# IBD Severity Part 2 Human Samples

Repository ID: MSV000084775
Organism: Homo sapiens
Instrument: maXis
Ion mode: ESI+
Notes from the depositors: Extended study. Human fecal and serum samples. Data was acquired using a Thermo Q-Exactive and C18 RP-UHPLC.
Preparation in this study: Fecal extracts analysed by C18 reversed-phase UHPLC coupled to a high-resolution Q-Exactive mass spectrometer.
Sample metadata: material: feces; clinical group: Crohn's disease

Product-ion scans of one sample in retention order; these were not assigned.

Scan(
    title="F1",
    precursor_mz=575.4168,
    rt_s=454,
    mz=np.array([573.408, 575.412]),
    rel=np.array([1.7, 100.0])
)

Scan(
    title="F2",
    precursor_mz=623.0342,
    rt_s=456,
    mz=np.array([289.947, 290.929, 331.951, 351.962, 393.969, 395.963, 413.973, 415.973, 455.987, 457.980, 475.996, 477.988, 540.005, 541.009, 558.018, 619.428, 620.448, 623.031]),
    rel=np.array([6.0, 6.6, 4.8, 8.2, 19.4, 6.2, 10.1, 13.9, 15.6, 6.1, 21.2, 32.0, 100.0, 10.2, 33.2, 9.9, 6.1, 92.1])
)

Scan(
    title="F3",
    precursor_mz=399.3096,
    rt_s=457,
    mz=np.array([311.293, 341.209, 399.309]),
    rel=np.array([10.6, 8.2, 100.0])
)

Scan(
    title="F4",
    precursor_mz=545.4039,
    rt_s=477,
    mz=np.array([226.950, 545.400]),
    rel=np.array([4.2, 100.0])
)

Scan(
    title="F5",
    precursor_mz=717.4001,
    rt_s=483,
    mz=np.array([343.116, 344.117, 455.166, 547.045, 717.399]),
    rel=np.array([54.4, 7.9, 5.2, 5.2, 100.0])
)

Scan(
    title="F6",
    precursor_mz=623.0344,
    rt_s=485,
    mz=np.array([269.937, 289.938, 331.952, 351.958, 353.949, 393.971, 395.968, 413.977, 415.969, 455.989, 457.983, 475.992, 477.990, 478.990, 540.004, 541.008, 558.018, 623.032]),
    rel=np.array([4.4, 4.7, 9.1, 6.1, 5.1, 21.9, 4.6, 12.3, 12.1, 15.4, 7.0, 19.5, 27.8, 4.6, 98.0, 9.0, 24.1, 100.0])
)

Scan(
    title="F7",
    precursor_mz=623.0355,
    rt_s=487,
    mz=np.array([289.945, 331.953, 351.957, 393.967, 413.975, 415.970, 455.986, 457.983, 475.991, 477.989, 494.008, 540.007, 541.007, 558.017, 623.032]),
    rel=np.array([4.2, 8.4, 6.0, 11.9, 6.9, 13.1, 13.5, 4.7, 16.6, 24.7, 3.6, 77.4, 9.7, 26.6, 100.0])
)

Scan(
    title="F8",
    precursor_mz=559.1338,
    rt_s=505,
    mz=np.array([301.209, 346.792, 357.073, 557.475, 559.131]),
    rel=np.array([11.4, 4.5, 3.4, 3.6, 100.0])
)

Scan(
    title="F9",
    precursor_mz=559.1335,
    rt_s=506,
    mz=np.array([75.040, 223.061, 224.063, 301.054, 301.207, 358.066, 433.996, 440.303, 559.131]),
    rel=np.array([2.8, 5.8, 2.3, 2.3, 2.3, 2.9, 2.1, 1.9, 100.0])
)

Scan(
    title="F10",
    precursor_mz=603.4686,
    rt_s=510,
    mz=np.array([165.089, 195.065, 207.062, 321.209, 322.215, 327.227, 339.220, 340.223, 357.230, 358.228, 414.303, 603.465]),
    rel=np.array([3.5, 4.9, 8.2, 37.8, 9.9, 3.3, 100.0, 17.5, 36.3, 4.0, 3.6, 3.7])
)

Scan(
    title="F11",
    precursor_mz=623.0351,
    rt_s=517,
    mz=np.array([331.950, 351.959, 393.970, 413.978, 415.972, 455.989, 457.987, 475.995, 477.991, 540.006, 541.007, 558.018, 559.019, 623.033]),
    rel=np.array([5.6, 9.5, 22.2, 14.6, 12.8, 10.5, 9.9, 15.7, 30.6, 100.0, 6.6, 29.1, 5.8, 99.9])
)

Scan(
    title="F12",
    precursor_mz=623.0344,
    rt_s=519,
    mz=np.array([269.937, 291.936, 331.958, 351.963, 373.962, 393.969, 413.977, 415.969, 455.986, 457.977, 475.995, 477.991, 478.992, 540.007, 541.011, 558.019, 559.018, 623.031]),
    rel=np.array([4.8, 5.5, 4.8, 8.5, 4.1, 22.2, 9.9, 10.8, 8.4, 4.8, 12.6, 29.5, 4.2, 95.1, 8.9, 27.1, 5.5, 100.0])
)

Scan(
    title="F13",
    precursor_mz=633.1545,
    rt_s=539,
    mz=np.array([90.974, 285.010, 357.066, 371.093, 373.093, 633.149]),
    rel=np.array([4.6, 5.7, 3.8, 3.9, 5.0, 100.0])
)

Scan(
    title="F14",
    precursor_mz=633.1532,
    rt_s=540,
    mz=np.array([73.047, 135.081, 184.884, 197.078, 223.060, 285.007, 287.007, 342.021, 355.066, 356.073, 357.069, 358.068, 359.072, 360.021, 361.027, 371.102, 618.286, 633.149]),
    rel=np.array([1.2, 1.1, 1.4, 1.5, 1.2, 1.5, 2.4, 1.3, 2.4, 3.9, 3.5, 2.2, 1.1, 1.2, 1.2, 1.6, 1.1, 100.0])
)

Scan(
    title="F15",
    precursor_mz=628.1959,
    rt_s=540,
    mz=np.array([73.046, 223.064, 225.061, 281.054, 285.010, 297.081, 299.058, 300.064, 341.014, 342.017, 355.069, 356.067, 357.068, 358.072, 359.029, 371.099, 372.102, 373.099]),
    rel=np.array([10.9, 31.2, 9.1, 10.2, 11.6, 8.9, 23.1, 12.8, 11.9, 8.3, 100.0, 17.8, 13.0, 9.4, 18.7, 15.6, 10.7, 10.9])
)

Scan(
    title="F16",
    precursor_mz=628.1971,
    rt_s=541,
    mz=np.array([73.044, 149.047, 223.061, 225.043, 266.998, 268.001, 281.050, 285.010, 286.012, 299.063, 341.020, 355.069, 356.069, 357.066, 359.027, 371.102, 372.103, 429.099]),
    rel=np.array([10.6, 8.8, 36.3, 16.9, 10.2, 8.0, 14.0, 30.0, 8.3, 40.9, 12.0, 100.0, 37.0, 19.6, 18.1, 38.4, 13.5, 10.7])
)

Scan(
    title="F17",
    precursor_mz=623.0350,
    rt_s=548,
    mz=np.array([289.942, 290.927, 331.955, 351.965, 371.967, 393.969, 413.975, 415.976, 455.986, 457.987, 475.991, 477.987, 540.004, 541.007, 558.014, 602.016, 623.031]),
    rel=np.array([5.5, 6.0, 11.5, 4.4, 3.7, 17.4, 7.1, 8.5, 12.0, 4.3, 25.4, 28.0, 88.9, 16.7, 28.2, 3.7, 100.0])
)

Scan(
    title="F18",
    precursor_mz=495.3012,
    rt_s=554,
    mz=np.array([158.152, 210.960, 253.106, 365.197, 493.228, 495.300]),
    rel=np.array([5.0, 5.3, 5.7, 6.8, 4.9, 100.0])
)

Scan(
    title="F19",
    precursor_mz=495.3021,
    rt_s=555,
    mz=np.array([123.040, 147.019, 184.886, 196.986, 307.196, 495.300]),
    rel=np.array([6.5, 6.3, 11.6, 5.6, 5.7, 100.0])
)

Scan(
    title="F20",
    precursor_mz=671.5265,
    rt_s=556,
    mz=np.array([90.976, 95.084, 111.115, 135.119, 149.129, 240.227, 303.306, 309.251, 321.312, 322.314, 337.251, 338.258, 338.341, 339.344, 355.261, 356.267, 362.325, 669.435]),
    rel=np.array([4.7, 8.3, 13.4, 5.1, 5.5, 4.3, 16.1, 8.3, 19.6, 5.8, 4.1, 4.4, 100.0, 10.2, 7.6, 6.4, 3.7, 6.9])
)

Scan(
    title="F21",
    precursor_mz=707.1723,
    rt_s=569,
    mz=np.array([90.976, 207.029, 224.063, 342.016, 355.067, 357.069, 373.108, 703.542, 704.505, 707.170]),
    rel=np.array([3.3, 3.7, 3.8, 3.2, 6.5, 6.0, 4.3, 3.8, 3.8, 100.0])
)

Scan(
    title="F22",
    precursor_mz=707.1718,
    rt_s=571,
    mz=np.array([73.045, 80.948, 223.062, 225.063, 226.954, 299.066, 341.030, 343.016, 355.073, 356.068, 357.070, 360.028, 361.027, 372.099, 373.095, 429.087, 704.542, 707.170]),
    rel=np.array([1.3, 1.5, 1.9, 1.0, 1.1, 2.1, 1.1, 1.5, 1.2, 1.5, 3.4, 1.6, 1.7, 1.3, 2.2, 1.0, 1.2, 100.0])
)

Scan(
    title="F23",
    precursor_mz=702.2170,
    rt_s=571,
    mz=np.array([73.046, 223.062, 281.049, 285.008, 297.088, 299.060, 300.064, 301.062, 355.070, 356.068, 357.064, 359.028, 360.018, 371.101, 373.077, 429.085, 430.094, 445.118]),
    rel=np.array([15.9, 29.3, 23.4, 31.2, 16.0, 31.9, 18.0, 14.9, 100.0, 45.8, 15.3, 40.6, 20.1, 44.4, 17.4, 37.6, 15.7, 14.7])
)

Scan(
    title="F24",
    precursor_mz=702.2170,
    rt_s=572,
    mz=np.array([73.046, 223.063, 225.061, 281.048, 285.010, 297.084, 298.081, 299.059, 341.018, 342.015, 355.069, 356.066, 357.068, 359.026, 371.098, 373.092, 429.090, 430.104]),
    rel=np.array([12.4, 23.9, 12.2, 26.0, 10.1, 20.2, 10.9, 29.6, 20.2, 14.5, 100.0, 28.0, 17.8, 24.1, 22.7, 12.1, 48.9, 9.9])
)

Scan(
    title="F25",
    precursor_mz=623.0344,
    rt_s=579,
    mz=np.array([331.957, 351.957, 393.973, 413.978, 415.970, 455.989, 475.992, 477.992, 540.005, 541.009, 558.017, 623.032]),
    rel=np.array([5.1, 8.1, 17.6, 10.8, 9.0, 13.0, 14.6, 31.4, 79.3, 11.5, 28.7, 100.0])
)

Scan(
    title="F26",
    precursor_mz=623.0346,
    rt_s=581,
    mz=np.array([289.942, 331.953, 351.962, 391.974, 393.969, 395.960, 413.979, 415.973, 455.985, 475.994, 476.997, 477.988, 478.990, 540.006, 541.008, 558.019, 623.032]),
    rel=np.array([5.9, 7.3, 3.8, 3.8, 15.1, 4.2, 11.2, 11.9, 15.0, 14.9, 3.7, 35.4, 4.8, 86.2, 9.8, 31.2, 100.0])
)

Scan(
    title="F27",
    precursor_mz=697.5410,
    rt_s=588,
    mz=np.array([190.894, 263.235, 323.252, 340.293, 371.287, 374.291, 695.537, 697.539]),
    rel=np.array([2.3, 2.4, 5.8, 2.1, 2.3, 2.0, 3.0, 100.0])
)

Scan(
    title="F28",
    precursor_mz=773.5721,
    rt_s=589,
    mz=np.array([238.107, 357.282, 360.297, 413.205, 427.173, 431.198, 433.202, 451.230, 548.284, 731.474, 733.477, 773.568]),
    rel=np.array([5.8, 8.2, 5.6, 10.1, 5.6, 7.0, 6.3, 5.7, 6.4, 9.3, 8.5, 100.0])
)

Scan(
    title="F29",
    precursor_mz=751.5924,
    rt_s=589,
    mz=np.array([80.943, 135.114, 149.131, 249.185, 263.199, 339.267, 341.290, 342.281, 344.775, 357.277, 358.284, 359.288, 360.292, 360.334, 715.583, 716.583, 719.531, 720.539]),
    rel=np.array([6.0, 7.4, 7.6, 6.0, 7.5, 8.4, 5.6, 7.5, 7.0, 100.0, 48.0, 23.9, 8.4, 5.6, 8.6, 5.6, 9.9, 9.3])
)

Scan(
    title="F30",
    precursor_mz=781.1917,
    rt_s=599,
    mz=np.array([223.065, 225.062, 226.044, 299.062, 341.017, 355.069, 356.069, 357.063, 359.028, 360.030, 371.113, 372.108, 373.097, 416.043, 429.094, 430.090, 431.097, 781.189]),
    rel=np.array([2.4, 1.7, 1.6, 4.5, 1.6, 10.1, 7.4, 4.5, 4.3, 1.7, 2.3, 3.2, 4.1, 1.7, 1.9, 3.3, 1.8, 100.0])
)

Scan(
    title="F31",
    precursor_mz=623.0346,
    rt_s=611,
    mz=np.array([248.982, 289.942, 331.951, 351.958, 393.970, 413.979, 415.971, 455.986, 457.985, 475.992, 477.990, 478.991, 540.006, 541.008, 558.018, 559.011, 623.031]),
    rel=np.array([4.6, 7.5, 9.8, 7.0, 15.0, 6.0, 8.9, 13.5, 4.0, 14.2, 28.6, 4.7, 89.4, 11.5, 28.2, 5.1, 100.0])
)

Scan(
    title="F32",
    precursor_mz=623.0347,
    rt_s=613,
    mz=np.array([288.931, 289.945, 331.955, 351.967, 373.964, 393.970, 395.963, 413.973, 415.967, 455.987, 457.983, 475.994, 477.986, 478.989, 540.006, 541.010, 558.019, 623.031]),
    rel=np.array([4.2, 5.7, 6.4, 4.1, 4.3, 12.3, 4.3, 13.8, 11.4, 14.1, 4.5, 17.1, 35.1, 4.2, 84.0, 12.4, 26.0, 100.0])
)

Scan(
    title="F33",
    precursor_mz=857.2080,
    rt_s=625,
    mz=np.array([190.899, 223.060, 341.153, 355.069, 356.070, 357.066, 359.065, 360.026, 360.064, 361.018, 371.099, 372.101, 373.101, 374.095, 432.087, 448.125, 855.208, 857.205]),
    rel=np.array([5.5, 4.2, 5.4, 6.3, 6.6, 13.4, 9.9, 6.3, 4.1, 4.6, 6.2, 12.7, 12.6, 6.8, 8.6, 4.7, 100.0, 52.2])
)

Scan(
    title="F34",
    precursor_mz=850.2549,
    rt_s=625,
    mz=np.array([223.062, 281.050, 285.009, 297.084, 299.062, 341.017, 355.069, 356.071, 357.067, 359.028, 371.099, 372.101, 373.099, 429.087, 430.087, 431.089, 445.121, 446.115]),
    rel=np.array([19.3, 14.0, 10.1, 14.6, 22.5, 8.2, 100.0, 35.8, 24.1, 25.0, 59.1, 22.0, 18.6, 37.0, 14.3, 7.1, 21.7, 7.3])
)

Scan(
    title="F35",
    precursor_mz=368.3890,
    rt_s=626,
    mz=np.array([88.073, 95.087, 97.066, 102.089, 130.122, 266.998, 284.293, 368.389]),
    rel=np.array([16.6, 6.6, 4.8, 7.8, 5.8, 7.7, 9.0, 100.0])
)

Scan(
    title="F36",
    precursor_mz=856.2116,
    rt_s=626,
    mz=np.array([223.059, 226.059, 299.070, 355.071, 356.069, 357.069, 358.071, 359.077, 361.025, 371.100, 372.097, 373.097, 374.097, 429.088, 430.091, 431.087, 447.126, 856.209]),
    rel=np.array([8.5, 7.3, 10.7, 22.5, 30.3, 35.5, 12.1, 7.9, 8.6, 19.3, 19.2, 32.9, 9.3, 12.6, 7.2, 7.9, 10.5, 100.0])
)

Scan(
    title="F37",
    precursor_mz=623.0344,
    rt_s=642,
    mz=np.array([289.942, 291.943, 331.953, 351.955, 353.954, 393.973, 413.977, 415.969, 455.984, 457.984, 475.990, 477.987, 478.981, 540.003, 541.009, 558.020, 559.018, 623.032]),
    rel=np.array([6.7, 9.4, 12.2, 5.7, 7.6, 20.4, 11.3, 10.2, 17.5, 9.7, 14.0, 26.6, 5.5, 89.8, 8.4, 25.0, 6.6, 100.0])
)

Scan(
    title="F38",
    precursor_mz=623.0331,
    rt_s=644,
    mz=np.array([90.976, 123.039, 287.946, 289.947, 331.952, 353.950, 393.967, 413.979, 415.970, 455.991, 475.993, 477.990, 478.982, 494.004, 540.004, 541.022, 558.019, 623.030]),
    rel=np.array([6.2, 6.6, 6.6, 8.3, 6.7, 4.9, 23.6, 9.7, 15.7, 12.7, 21.3, 29.9, 5.3, 7.0, 92.8, 8.1, 35.6, 100.0])
)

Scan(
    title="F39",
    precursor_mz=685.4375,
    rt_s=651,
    mz=np.array([80.947, 179.105, 205.044, 215.027, 222.977, 237.123, 283.105, 349.158, 369.198, 393.090, 427.190, 517.261, 519.260, 683.645, 685.433]),
    rel=np.array([8.3, 6.7, 6.4, 8.1, 5.2, 6.0, 6.3, 5.5, 5.5, 5.6, 5.4, 6.0, 5.9, 7.9, 100.0])
)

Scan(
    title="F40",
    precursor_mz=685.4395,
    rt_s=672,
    mz=np.array([90.979, 137.055, 158.962, 226.946, 287.125, 295.120, 343.174, 353.153, 439.018, 496.261, 682.579, 685.436]),
    rel=np.array([1.1, 1.2, 1.4, 0.9, 0.9, 1.3, 0.9, 0.8, 0.9, 1.0, 1.1, 100.0])
)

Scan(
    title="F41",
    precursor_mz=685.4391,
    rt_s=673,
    mz=np.array([683.602, 685.436]),
    rel=np.array([0.5, 100.0])
)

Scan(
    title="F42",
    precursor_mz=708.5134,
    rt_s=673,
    mz=np.array([200.952, 216.923, 295.153, 345.068, 351.182, 479.226, 495.268, 496.269, 497.273, 551.329, 552.331, 553.333, 607.393, 608.395, 609.395, 663.456, 664.461, 665.451]),
    rel=np.array([10.1, 11.5, 6.5, 6.2, 6.0, 5.9, 43.7, 6.2, 6.7, 100.0, 20.6, 7.9, 87.8, 38.8, 8.0, 84.5, 39.8, 9.1])
)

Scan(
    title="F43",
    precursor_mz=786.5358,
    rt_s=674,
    mz=np.array([122.093, 124.085, 125.092, 214.941, 226.949, 286.865, 495.256, 551.329, 552.333, 585.071, 607.392, 608.389, 663.451, 664.446, 784.164]),
    rel=np.array([11.0, 100.0, 7.0, 5.2, 17.0, 5.2, 10.7, 17.3, 6.4, 5.2, 35.7, 22.8, 32.0, 11.9, 6.3])
)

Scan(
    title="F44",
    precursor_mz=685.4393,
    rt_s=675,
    mz=np.array([685.436]),
    rel=np.array([100.0])
)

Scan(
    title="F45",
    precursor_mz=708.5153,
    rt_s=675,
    mz=np.array([200.957, 218.919, 439.202, 495.265, 496.271, 551.330, 552.332, 553.333, 607.393, 608.396, 609.398, 663.455, 664.457, 665.452]),
    rel=np.array([3.3, 3.9, 12.0, 44.5, 14.0, 70.3, 26.4, 5.6, 100.0, 39.9, 7.4, 73.5, 29.5, 11.4])
)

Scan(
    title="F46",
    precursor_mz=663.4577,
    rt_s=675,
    mz=np.array([141.953, 158.961, 226.948, 277.139, 291.163, 307.149, 327.136, 439.206, 440.208, 495.265, 496.267, 551.328, 552.328, 553.329, 607.390, 608.392, 609.398, 661.540]),
    rel=np.array([5.0, 7.7, 5.6, 5.0, 4.7, 5.9, 4.6, 24.5, 5.3, 95.8, 41.8, 100.0, 28.2, 5.9, 51.2, 26.4, 6.0, 4.6])
)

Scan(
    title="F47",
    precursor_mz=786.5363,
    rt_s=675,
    mz=np.array([122.095, 123.097, 124.086, 125.090, 158.965, 226.951, 308.894, 395.201, 483.261, 495.268, 551.336, 552.329, 607.389, 608.393, 663.459, 664.450, 665.478]),
    rel=np.array([48.5, 8.7, 100.0, 12.2, 3.6, 5.8, 3.5, 3.7, 3.5, 7.7, 23.3, 4.5, 17.5, 20.4, 35.0, 13.3, 5.2])
)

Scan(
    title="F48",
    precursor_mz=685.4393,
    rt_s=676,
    mz=np.array([685.436]),
    rel=np.array([100.0])
)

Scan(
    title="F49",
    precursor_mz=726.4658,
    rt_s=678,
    mz=np.array([685.436, 686.440, 687.443]),
    rel=np.array([100.0, 44.6, 11.4])
)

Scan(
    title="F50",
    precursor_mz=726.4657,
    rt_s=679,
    mz=np.array([685.436, 686.438, 687.441]),
    rel=np.array([100.0, 42.8, 11.7])
)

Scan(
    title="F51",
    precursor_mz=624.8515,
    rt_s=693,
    mz=np.array([216.925, 226.951, 622.029, 623.032, 623.306]),
    rel=np.array([3.9, 12.5, 100.0, 19.3, 3.3])
)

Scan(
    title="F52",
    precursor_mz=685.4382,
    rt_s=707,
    mz=np.array([123.040, 158.962, 200.948, 226.953, 237.105, 269.953, 344.225, 417.229, 683.633, 685.439]),
    rel=np.array([3.4, 4.8, 2.6, 5.8, 3.6, 2.2, 2.4, 3.2, 5.2, 100.0])
)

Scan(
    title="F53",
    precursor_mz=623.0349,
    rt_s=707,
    mz=np.array([90.976, 158.964, 216.920, 226.951, 285.912, 291.091, 352.895, 355.045, 540.001, 560.999, 619.368, 620.405, 621.314, 621.350, 623.031]),
    rel=np.array([11.4, 12.7, 24.9, 55.9, 7.9, 7.6, 8.3, 8.1, 12.1, 8.1, 10.5, 13.0, 13.8, 11.1, 100.0])
)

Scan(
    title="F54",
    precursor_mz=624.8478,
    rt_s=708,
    mz=np.array([216.919, 226.951, 559.131, 622.029, 623.032]),
    rel=np.array([5.5, 10.7, 3.1, 100.0, 14.6])
)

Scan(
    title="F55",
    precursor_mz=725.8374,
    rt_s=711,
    mz=np.array([99.023, 158.962, 197.074, 216.923, 218.918, 223.091, 226.951, 237.112, 336.923, 352.895, 365.188, 441.197, 685.436, 686.441, 687.450, 723.591, 725.845]),
    rel=np.array([4.8, 8.6, 6.2, 6.4, 5.2, 5.7, 14.3, 5.9, 5.6, 5.9, 4.9, 4.8, 100.0, 51.1, 13.6, 5.4, 6.7])
)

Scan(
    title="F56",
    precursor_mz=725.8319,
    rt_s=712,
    mz=np.array([158.961, 226.950, 264.166, 294.942, 295.159, 336.924, 425.085, 521.279, 522.959, 685.436, 686.442, 687.442, 723.372, 725.840]),
    rel=np.array([3.8, 6.7, 3.6, 3.5, 3.7, 3.6, 4.2, 3.5, 3.5, 100.0, 35.3, 14.3, 3.8, 8.9])
)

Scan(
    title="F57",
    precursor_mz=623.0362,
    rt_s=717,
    mz=np.array([123.040, 137.057, 144.007, 158.963, 196.986, 216.923, 226.950, 267.129, 317.064, 325.154, 393.967, 415.965, 455.986, 475.995, 477.989, 540.001, 558.017, 623.032]),
    rel=np.array([17.4, 11.6, 10.1, 34.4, 13.5, 13.6, 43.4, 9.9, 11.8, 12.1, 10.1, 17.2, 10.1, 14.8, 31.2, 80.4, 21.8, 100.0])
)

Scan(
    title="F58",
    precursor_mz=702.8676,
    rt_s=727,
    mz=np.array([90.974, 158.962, 226.951, 227.956, 294.939, 362.925, 430.910]),
    rel=np.array([3.6, 23.3, 100.0, 5.9, 5.9, 22.7, 9.7])
)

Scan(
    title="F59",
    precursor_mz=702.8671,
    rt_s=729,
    mz=np.array([90.975, 158.963, 226.951, 294.937, 362.925, 430.913]),
    rel=np.array([5.3, 15.0, 100.0, 6.6, 22.1, 10.6])
)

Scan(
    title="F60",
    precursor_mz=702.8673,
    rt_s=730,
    mz=np.array([90.975, 158.962, 226.950, 280.896, 294.939, 362.927, 416.872, 430.911]),
    rel=np.array([5.8, 11.6, 100.0, 8.3, 5.7, 24.3, 3.1, 5.6])
)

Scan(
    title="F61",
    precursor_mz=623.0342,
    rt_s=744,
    mz=np.array([289.946, 331.956, 351.958, 353.953, 373.965, 393.972, 413.976, 415.968, 455.987, 457.979, 475.995, 477.990, 540.007, 541.008, 558.016, 623.031]),
    rel=np.array([4.3, 6.7, 5.3, 4.2, 3.4, 16.3, 8.8, 7.0, 11.3, 4.5, 17.9, 31.8, 86.2, 9.2, 30.3, 100.0])
)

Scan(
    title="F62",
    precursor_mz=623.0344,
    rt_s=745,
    mz=np.array([289.938, 331.953, 351.957, 393.971, 413.977, 415.973, 455.985, 457.981, 475.994, 477.989, 478.988, 540.005, 541.010, 558.016, 623.033]),
    rel=np.array([3.5, 6.7, 5.5, 13.4, 11.9, 11.5, 15.7, 4.3, 16.3, 29.1, 3.5, 85.6, 10.7, 26.7, 100.0])
)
